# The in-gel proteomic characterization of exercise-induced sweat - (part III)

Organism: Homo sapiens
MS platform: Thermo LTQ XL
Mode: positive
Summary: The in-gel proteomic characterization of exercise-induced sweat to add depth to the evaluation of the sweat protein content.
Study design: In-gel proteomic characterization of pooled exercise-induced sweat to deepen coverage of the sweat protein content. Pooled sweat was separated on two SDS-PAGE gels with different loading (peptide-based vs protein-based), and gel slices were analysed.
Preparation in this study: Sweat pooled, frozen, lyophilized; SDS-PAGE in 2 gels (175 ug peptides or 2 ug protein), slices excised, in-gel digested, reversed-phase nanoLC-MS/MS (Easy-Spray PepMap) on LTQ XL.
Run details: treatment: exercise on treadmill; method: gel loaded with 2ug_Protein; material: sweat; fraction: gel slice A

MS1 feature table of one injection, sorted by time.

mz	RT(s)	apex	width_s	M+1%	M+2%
536.165	341	4.6e2	40	-	-
832.241	352	7.1e2	60	-	-
436.879	356	7.4e2	73	-	-
1521.729	356	5.0e2	10	-	-
379.393	358	5.2e2	42	-	-
374.904	358	5.2e2	46	-	-
394.301	360	6.4e2	15	-	-
409.440	361	7.1e2	91	-	-
476.382	363	6.6e2	18	-	-
800.185	363	5.2e2	15	-	-
638.093	366	4.4e2	44	-	-
507.099	371	6.5e2	11	-	-
448.099	373	6.4e2	78	-	-
455.268	373	5.1e2	41	-	-
476.999	376	7.4e2	58	-	-
966.252	379	5.6e2	60	-	-
833.240	394	6.5e2	39	-	-
611.186	402	5.8e2	33	-	-
400.350	402	5.5e2	69	-	-
433.081	409	9.4e2	92	-	-
727.162	409	8.5e2	47	-	-
522.135	409	7.7e2	67	-	-
799.183	409	6.1e2	64	-	-
375.094	409	4.9e2	75	-	-
565.070	423	9.2e2	110	-	-
476.381	423	6.8e2	29	-	-
449.112	431	5.7e2	50	-	-
549.022	431	5.4e2	26	-	-
541.120	432	5.4e2	19	-	-
374.904	434	6.1e2	22	-	-
413.266	436	2.5e3	26	36	-
669.172	436	3.9e2	15	-	-
393.297	441	5.4e3	28	22	-
523.906	455	1.8e4	24	-	-
550.960	470	3.6e3	136	-	-
630.857	470	3.6e3	159	-	-
602.874	470	3.5e3	38	-	-
741.194	470	3.3e3	24	-	-
457.895	470	3.2e3	83	-	-
383.918	477	1.5e4	242	-	-
366.931	477	2.6e3	38	-	-
555.916	485	4.9e3	128	-	-
605.840	485	3.6e3	83	-	-
603.864	485	3.3e3	45	-	-
827.844	485	2.9e3	91	-	-
599.870	485	2.8e3	105	-	-
802.948	485	2.4e3	76	-	-
479.900	492	1.3e4	264	-	-
434.905	492	6.8e3	234	-	-
444.888	492	4.0e3	38	-	-
436.888	492	2.9e3	68	-	-
366.912	492	2.7e3	60	-	-
634.827	492	2.3e3	53	-	-
456.883	500	8.0e3	242	-	-
856.821	500	4.0e3	90	-	-
585.911	507	1.5e4	256	-	-
727.849	507	4.1e3	136	-	-
411.945	507	3.8e3	53	-	-
373.940	507	2.7e3	45	-	-
922.885	515	4.1e3	98	-	-
812.824	515	4.0e3	76	-	-
626.864	515	4.0e3	76	-	-
506.907	515	3.8e3	53	-	-
373.963	515	3.7e3	60	-	-
541.886	515	3.7e3	136	-	-
687.833	523	1.3e4	226	-	-
487.932	523	8.3e3	219	-	-
532.868	523	5.1e3	68	-	-
1000.828	523	4.0e3	76	-	-
361.890	523	3.6e3	128	-	-
519.891	523	3.0e3	45	-	-
754.829	523	2.9e3	98	-	-
601.927	523	2.9e3	90	-	-
629.871	523	2.8e3	128	-	-
596.924	523	2.7e3	76	-	-
501.884	523	2.6e3	91	-	-
590.866	530	1.8e4	294	-	-
491.924	530	1.4e4	211	-	-
450.900	530	9.9e3	249	-	-
470.904	530	6.0e3	166	-	-
528.910	530	4.0e3	121	-	-
448.876	530	3.9e3	166	-	-
997.844	530	3.5e3	113	-	-
480.861	530	3.5e3	98	-	-
833.888	530	3.4e3	76	-	-
655.867	530	3.4e3	30	-	-
707.844	530	2.9e3	91	-	-
400.996	538	6.8e3	128	-	-
610.873	538	5.6e3	219	-	-
615.827	538	5.0e3	211	-	-
620.834	538	4.7e3	234	-	-
553.854	538	4.7e3	159	-	-
470.948	538	4.4e3	196	-	-
372.319	538	4.0e3	83	-	-
691.894	538	3.9e3	113	-	-
744.876	538	3.9e3	83	-	-
416.901	538	3.6e3	181	-	-
882.872	538	2.6e3	61	-	-
747.890	538	2.6e3	60	-	-
986.832	538	2.5e3	83	-	-
